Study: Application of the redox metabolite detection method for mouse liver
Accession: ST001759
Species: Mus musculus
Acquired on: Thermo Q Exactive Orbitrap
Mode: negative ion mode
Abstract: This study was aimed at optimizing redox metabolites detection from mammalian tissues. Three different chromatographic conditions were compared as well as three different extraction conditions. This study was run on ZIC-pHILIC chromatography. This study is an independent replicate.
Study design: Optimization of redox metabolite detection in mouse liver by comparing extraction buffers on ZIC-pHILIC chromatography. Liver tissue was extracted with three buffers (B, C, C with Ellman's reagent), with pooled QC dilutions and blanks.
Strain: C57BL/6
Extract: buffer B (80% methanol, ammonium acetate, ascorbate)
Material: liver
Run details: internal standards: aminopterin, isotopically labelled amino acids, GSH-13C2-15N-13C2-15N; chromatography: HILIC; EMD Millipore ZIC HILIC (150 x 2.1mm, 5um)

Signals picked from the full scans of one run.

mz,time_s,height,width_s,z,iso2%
179.056,581,9.5e4,6,-,-
267.073,581,8.7e4,3,-,-
146.037,581,8.7e4,5,-,-
112.040,581,7.1e4,42,-,-
468.130,581,6.8e4,5,-,-
271.004,581,6.4e4,3,-,-
142.051,581,5.9e4,6,-,-
182.010,581,5.5e4,8,-,-
382.102,581,5.3e4,13,-,-
108.021,581,5.1e4,6,-,-
154.948,581,5.1e4,30,-,-
106.041,581,5.1e4,9,-,-
169.087,581,4.8e4,380,-,-
125.900,581,4.6e4,11,-,-
145.014,581,4.4e4,24,-,-
151.051,581,4.1e4,18,-,-
141.020,581,4.0e4,33,-,-
611.147,581,3.9e4,5,-,-
96.009,581,3.5e4,107,-,-
130.051,581,3.5e4,23,-,-
116.080,581,3.4e4,54,-,-
663.107,581,3.4e4,6,-,-
239.140,581,3.3e4,16,-,-
242.052,581,3.3e4,8,-,-
140.035,581,2.9e4,18,-,-
231.089,581,2.7e4,5,-,-
164.955,581,2.5e4,15,-,-
120.057,581,2.3e4,17,-,-
242.104,581,2.3e4,8,-,-
105.046,581,2.1e4,11,-,-
108.042,581,2.0e4,9,-,-
208.021,582,8.5e4,12,-,-
220.147,582,4.2e4,6,-,-
337.063,582,3.0e4,11,-,-
309.174,582,2.9e4,20,-,-
96.985,582,2.7e4,87,-,-
307.968,582,2.6e4,6,-,-
114.056,582,2.6e4,27,-,-
383.084,582,2.5e4,8,-,-
315.081,583,7.1e4,9,-,-
273.992,583,4.0e4,9,-,-
202.004,584,5.3e4,14,-,-
122.968,584,4.5e4,32,-,-
222.915,584,4.1e4,6,-,-
262.093,584,3.8e4,12,-,-
199.025,584,3.6e4,11,-,-
220.065,584,3.5e4,9,-,-
241.996,584,3.3e4,8,-,-
166.023,584,2.8e4,26,-,-
232.925,584,2.7e4,21,-,-
235.954,584,2.5e4,6,-,-
276.023,584,2.2e4,5,-,-
236.031,585,6.3e4,9,-,-
351.094,585,5.1e4,6,-,-
140.978,585,4.2e4,14,-,-
188.939,585,3.1e4,17,-,-
228.932,585,2.5e4,11,-,-
206.950,585,2.2e4,12,-,-
580.048,586,3.7e4,12,-,-
247.094,587,5.3e4,11,-,-
340.042,587,4.0e4,6,-,-
111.045,587,3.6e4,14,-,-
301.066,587,3.3e4,8,-,-
127.040,587,2.9e4,23,-,-
244.033,587,2.3e4,9,-,-
93.019,587,2.2e4,6,-,-
362.024,587,2.2e4,5,-,-
500.073,587,2.0e4,9,-,-
423.030,588,4.9e4,11,1,-
218.067,588,9.0e4,14,-,-
154.012,588,7.5e4,14,-,-
394.966,588,6.5e4,3,-,-
183.062,588,3.9e4,12,-,-
245.063,588,3.5e4,11,-,-
159.067,588,3.2e4,69,-,-
118.952,588,2.9e4,12,-,-
498.043,588,2.8e4,10,-,-
408.045,588,2.2e4,6,-,-
286.094,588,2.2e4,8,-,-
279.053,589,8.5e4,3,-,-
662.104,589,6.6e4,3,1,-
468.130,589,5.4e4,3,-,-
458.903,589,2.1e4,4,-,-
611.147,589,2.1e4,3,-,-
383.101,590,1.4e5,3,-,-
367.106,590,1.2e5,3,-,-
115.004,590,9.1e4,30,-,-
307.115,590,8.9e4,3,-,-
107.036,590,8.2e4,8,-,-
85.030,590,7.5e4,172,-,-
122.985,590,7.3e4,15,-,-
295.885,590,5.2e4,3,-,-
297.883,590,4.2e4,3,-,-
512.139,590,4.1e4,3,-,-
431.092,590,4.0e4,3,-,-
296.021,590,3.9e4,6,-,-
88.988,590,3.2e4,15,-,-
116.035,590,3.0e4,70,-,-
86.000,590,3.0e4,6,-,-
201.077,590,2.7e4,11,-,-
123.020,590,2.3e4,17,-,-
166.015,590,2.1e4,11,-,-
318.004,590,2.0e4,8,-,-
224.024,591,1.3e5,11,-,-
160.062,591,8.1e4,19,-,-
131.083,591,6.3e4,15,-,-
152.012,591,6.3e4,14,-,-
386.063,591,5.0e4,9,-,-
390.081,591,3.2e4,6,-,-
168.043,591,3.2e4,9,-,-
95.962,591,3.1e4,12,-,-
187.061,591,2.6e4,19,-,-
154.014,591,2.6e4,12,-,-
397.130,591,2.5e4,7,-,-
211.134,591,2.3e4,6,-,-
234.026,591,2.1e4,6,-,-
113.036,591,2.1e4,15,-,-
376.055,592,3.8e4,12,-,-
278.052,592,3.0e4,16,-,-
343.092,592,2.4e4,12,-,-
170.998,593,1.4e5,8,-,-
326.961,593,1.2e5,19,-,-
304.044,593,1.2e5,6,-,-
300.049,593,1.1e5,19,-,-
304.068,593,1.0e5,13,-,-
272.955,593,6.5e4,9,-,-
548.069,593,5.6e4,8,-,-
208.962,593,4.2e4,15,-,-
338.964,593,3.4e4,8,-,-
230.973,593,3.1e4,3,-,-
351.071,593,2.8e4,11,-,-
145.087,593,2.4e4,18,-,-
458.107,593,2.3e4,6,-,-
570.052,593,2.2e4,8,-,-
226.049,593,2.1e4,9,-,-
698.104,593,2.1e4,8,-,-
752.066,593,2.0e4,6,-,-
526.086,594,7.6e4,8,-,-
326.026,594,4.1e4,12,-,-
478.091,594,8.9e4,12,-,-
304.115,594,8.8e4,12,-,-
174.089,594,5.1e4,15,-,-
261.002,594,4.1e4,3,-,-
560.070,594,3.7e4,11,-,-
720.086,594,3.4e4,9,-,-
307.044,594,3.0e4,12,-,-
171.018,594,2.8e4,9,-,-
123.045,594,2.1e4,8,-,-
559.000,595,5.4e4,12,-,-
333.023,595,2.6e4,12,-,-
472.063,595,2.3e4,11,-,-
226.964,596,1.4e5,15,-,-
366.966,596,1.2e5,9,1,-
386.985,596,9.4e4,12,-,-
351.006,596,6.7e4,9,-,-
113.061,596,4.1e4,83,-,-
152.996,596,3.9e4,9,-,-
331.126,596,3.7e4,10,-,-
145.124,596,3.6e4,150,-,-
513.123,596,3.5e4,12,-,-
179.989,596,2.4e4,26,-,-
93.018,596,2.1e4,8,-,-
199.134,596,2.1e4,8,-,-
254.963,596,2.0e4,14,-,-
417.986,596,2.0e4,10,-,-
232.968,596,2.0e4,16,-,-
358.019,597,4.0e4,6,-,-
323.079,597,3.2e4,3,-,-
171.014,597,1.4e5,16,-,-
286.060,597,1.1e5,4,-,-
384.977,597,9.9e4,10,1,-
232.981,597,8.9e4,17,-,-
340.125,597,6.4e4,5,-,-
423.008,597,6.1e4,11,-,-
367.065,597,5.4e4,11,-,-
365.050,597,4.8e4,12,-,-
210.987,597,4.2e4,18,-,-
515.034,597,4.2e4,8,-,-
538.979,597,4.1e4,5,-,-
250.973,597,3.3e4,9,-,-
347.039,597,3.2e4,6,-,-
153.092,597,3.2e4,113,-,-
566.981,597,2.6e4,7,-,-
183.968,597,2.5e4,33,-,-
125.097,597,2.4e4,6,-,-
144.976,597,2.2e4,24,-,-
380.977,597,2.2e4,13,-,-
404.939,597,2.2e4,5,-,-
212.075,597,2.1e4,12,-,-
159.103,597,2.1e4,8,-,-
269.212,597,2.0e4,14,-,-
484.186,597,2.0e4,5,-,-
380.967,598,3.8e4,13,-,-
511.214,598,2.4e4,11,-,-
212.963,599,1.1e5,16,-,-
219.015,599,6.5e4,16,-,-
290.968,599,4.8e4,14,-,-
402.949,599,3.3e4,11,-,-
343.042,599,3.3e4,10,-,-
334.126,599,3.1e4,12,-,-
